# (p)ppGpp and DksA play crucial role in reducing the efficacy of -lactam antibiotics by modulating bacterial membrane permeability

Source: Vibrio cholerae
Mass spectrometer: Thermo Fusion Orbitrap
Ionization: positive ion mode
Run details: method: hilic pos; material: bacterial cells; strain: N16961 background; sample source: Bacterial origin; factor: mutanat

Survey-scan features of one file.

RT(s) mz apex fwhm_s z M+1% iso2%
8 448.5883 5.4e3 12 - - -
10 414.2153 3.0e4 7 - - -
10 400.6414 6.5e3 41 - - -
11 629.4897 5.2e3 37 - - -
13 179.0638 5.8e3 27 - - -
13 557.5539 5.5e3 11 - - -
19 912.3785 5.3e3 43 - - -
26 865.5645 6.1e3 11 - - -
26 968.2143 5.2e3 30 - - -
27 464.1433 1.4e4 39 - - -
27 112.0758 6.3e3 37 - - -
27 139.0754 5.7e3 19 - - -
27 891.4489 5.4e3 23 - - -
29 314.2173 9.4e3 44 - - -
29 226.1590 6.8e3 35 - - -
29 663.4351 6.0e3 39 - - -
29 848.5538 5.7e3 43 - - -
29 359.2065 5.2e3 23 - - -
31 371.3157 2.0e4 41 - - -
31 226.1802 5.4e3 39 - - -
33 532.4395 6.4e3 9 - - -
33 173.5421 6.0e3 14 - - -
33 199.2057 5.7e3 39 - - -
33 153.1274 5.6e3 37 - - -
33 372.6584 5.6e3 35 - - -
33 125.1074 5.4e3 27 - - -
35 388.3423 5.3e3 18 - - -
35 314.7988 5.2e3 28 - - -
36 445.1202 7.3e3 39 - - -
36 107.0704 6.6e3 41 - - -
36 427.3783 6.4e3 37 - - -
38 199.0012 7.5e3 37 - - -
38 553.3690 6.3e3 23 - - -
38 205.0860 6.2e3 28 - - -
38 215.2231 5.6e3 23 - - -
38 134.0635 5.5e3 20 - - -
38 306.3004 5.3e3 34 - - -
38 867.4861 5.2e3 14 - - -
40 538.1627 6.1e3 14 - - -
40 392.2279 5.3e3 12 - - -
40 481.6243 5.2e3 25 - - -
42 966.2170 7.3e3 23 - - -
42 159.1129 6.3e3 23 - - -
42 522.5974 5.3e3 12 - - -
42 502.2648 5.3e3 12 - - -
42 136.1050 5.3e3 41 - - -
43 409.2716 8.0e3 32 - - -
43 293.1748 6.8e3 41 - - -
43 264.2533 6.1e3 7 - - -
45 139.1482 7.1e3 34 - - -
45 139.0696 6.9e3 37 - - -
45 955.1985 6.5e3 27 - - -
49 376.2597 5.7e3 12 - - -
49 192.1747 5.7e3 28 - - -
52 401.1524 4.9e4 5 - - -
52 663.4538 4.1e4 9 1 66 -
52 491.2925 1.7e4 7 - - -
54 408.3685 6.8e4 7 - - -
54 452.3947 5.4e4 7 - - -
54 357.2402 5.4e4 7 - - -
54 509.2546 5.2e4 7 - - -
54 475.1531 4.4e4 5 - - -
54 583.3043 3.8e4 9 - - -
54 387.1367 3.6e4 7 - - -
54 385.2718 1.6e4 11 - - -
56 512.4158 6.8e4 7 - - -
56 732.5178 6.3e4 7 - - -
56 777.5389 5.0e4 9 1 39 -
56 401.2665 4.4e4 7 - - -
56 539.2764 4.2e4 7 - - -
56 576.3778 4.1e4 7 - - -
56 519.1793 3.4e4 7 - - -
56 620.4040 2.9e4 7 - - -
56 563.2067 2.7e4 9 - - -
56 813.5044 2.3e4 7 - - -
58 743.4836 6.5e4 9 - - -
58 778.5597 5.9e4 7 - - -
58 577.5196 5.6e4 7 - - -
58 706.5024 4.2e4 7 1 38 30
58 762.5277 4.2e4 7 - - -
58 750.5275 3.8e4 7 - - -
58 769.4986 3.6e4 7 - - -
58 680.4251 3.6e4 7 - - -
58 733.4421 3.3e4 7 - - -
58 603.5350 3.3e4 7 - - -
58 805.5703 3.3e4 7 - - -
58 704.4861 2.4e4 7 - - -
59 684.4816 6.1e4 7 1 41 -
59 495.4410 2.6e4 7 - - -
59 807.5220 1.8e4 7 - - -
59 780.5388 1.5e4 7 - - -
61 797.4137 6.6e4 7 1 48 -
61 795.3978 3.5e4 7 - - -
61 823.4288 2.9e4 7 - - -
61 690.5068 2.5e4 7 - - -
63 456.4416 8.1e4 7 - - -
63 364.3421 7.9e4 7 - - -
63 662.4757 4.7e4 7 - - -
65 518.3108 7.9e4 7 - - -
65 348.3110 6.0e4 7 - - -
65 350.3264 5.8e4 7 - - -
65 353.1962 4.8e4 9 - - -
65 355.2841 4.4e4 7 - - -
66 133.0648 7.7e4 7 - - -
66 325.2375 7.6e4 7 - - -
66 331.2843 7.1e4 7 - - -
66 494.2531 6.6e4 5 - - -
66 299.1489 6.4e4 5 - - -
66 473.3238 6.3e4 11 - - -
66 528.2949 6.0e4 7 - - -
66 499.2685 5.5e4 7 - - -
66 517.2794 5.5e4 7 - - -
66 118.0652 5.5e4 7 - - -
66 263.1276 4.8e4 9 - - -
66 450.3799 4.6e4 7 - - -
66 415.7089 4.6e4 7 - - -
66 105.0700 3.5e4 7 - - -
66 527.1002 3.2e4 7 - - -
66 110.6285 2.8e4 7 - - -
66 400.2127 2.8e4 9 - - -
68 686.4631 8.3e4 10 - - -
68 716.5523 8.1e4 7 - - -
68 615.4549 7.5e4 5 2 57 -
68 637.4678 7.2e4 7 - - -
68 526.4099 7.1e4 5 - - -
68 472.3627 7.1e4 7 - - -
68 746.5618 6.5e4 5 - - -
68 776.5749 6.2e4 10 - - -
68 760.5786 6.2e4 7 1 44 -
68 557.4137 5.8e4 7 - - -
68 415.3080 4.1e4 7 - - -
68 804.6045 3.2e4 7 - - -
68 453.2881 3.1e4 7 - - -
68 462.2496 1.9e4 7 - - -
70 279.0934 5.8e4 74 - - -
70 645.4659 4.9e4 7 - - -
70 681.4945 4.9e4 7 2 70 -
70 441.3303 4.8e4 5 - - -
70 297.1334 4.6e4 9 - - -
70 443.2774 4.3e4 9 - - -
70 256.2635 4.3e4 5 - - -
70 579.4269 4.0e4 7 - - -
70 431.2074 3.5e4 9 - - -
70 513.3186 2.5e4 7 - - -
72 447.2013 6.5e4 7 - - -
72 429.1910 5.0e4 7 - - -
72 703.5072 4.2e4 7 2 84 -
72 725.5206 4.2e4 7 2 66 -
72 667.4788 4.0e4 7 2 64 -
72 459.2496 3.9e4 12 - - -
72 747.5331 3.4e4 7 2 82 -
72 533.2766 1.8e4 14 - - -
73 500.2983 7.5e4 7 - - -
73 336.2017 3.7e4 7 - - -
73 464.2282 3.7e4 7 - - -
73 505.2540 2.5e4 7 - - -
73 563.2651 2.1e4 7 - - -
73 123.0805 1.8e4 11 - - -
75 529.3842 7.4e4 7 - - -
75 139.9147 5.7e4 7 - - -
75 269.1286 3.4e4 12 - - -
75 505.3119 3.0e4 7 - - -
75 357.1311 3.0e4 7 - - -
75 359.1467 1.7e4 7 - - -
75 115.0754 1.6e4 9 - - -
75 101.0598 9.5e3 7 - - -
77 231.0993 2.7e4 32 - - -
79 748.5125 5.2e4 7 - - -
79 549.4880 2.6e4 5 - - -
79 318.1912 1.5e4 16 - - -
80 664.4927 6.4e4 7 1 51 -
80 335.2539 6.2e4 5 - - -
80 337.1048 6.1e4 7 - - -
80 583.2554 5.3e4 7 - - -
80 346.2227 4.7e4 7 - - -
80 680.4838 4.0e4 11 - - -
80 606.3707 3.9e4 9 - - -
80 388.3423 3.7e4 7 - - -
80 746.4969 3.5e4 7 - - -
80 315.1341 3.1e4 9 - - -
80 316.1756 1.9e4 18 - - -
82 466.2927 7.7e4 7 - - -
82 242.2842 7.4e4 7 - - -
82 418.3889 7.2e4 7 - - -
82 275.4854 7.1e4 5 - - -
82 502.2905 7.1e4 7 1 25 -
82 581.2397 6.7e4 7 - - -
82 372.2435 6.6e4 5 - - -
82 273.0709 6.5e4 5 - - -
82 468.2720 5.4e4 5 - - -
82 365.1571 5.2e4 7 - - -
82 358.2278 4.9e4 5 - - -
82 650.3961 4.9e4 5 - - -
82 652.4113 4.5e4 7 - - -
82 608.3863 4.4e4 9 - - -
82 348.3108 4.1e4 5 - - -
82 540.2463 3.5e4 7 - - -
82 409.2830 3.3e4 7 - - -
82 562.3435 3.1e4 5 - - -
82 393.2402 3.0e4 9 - - -
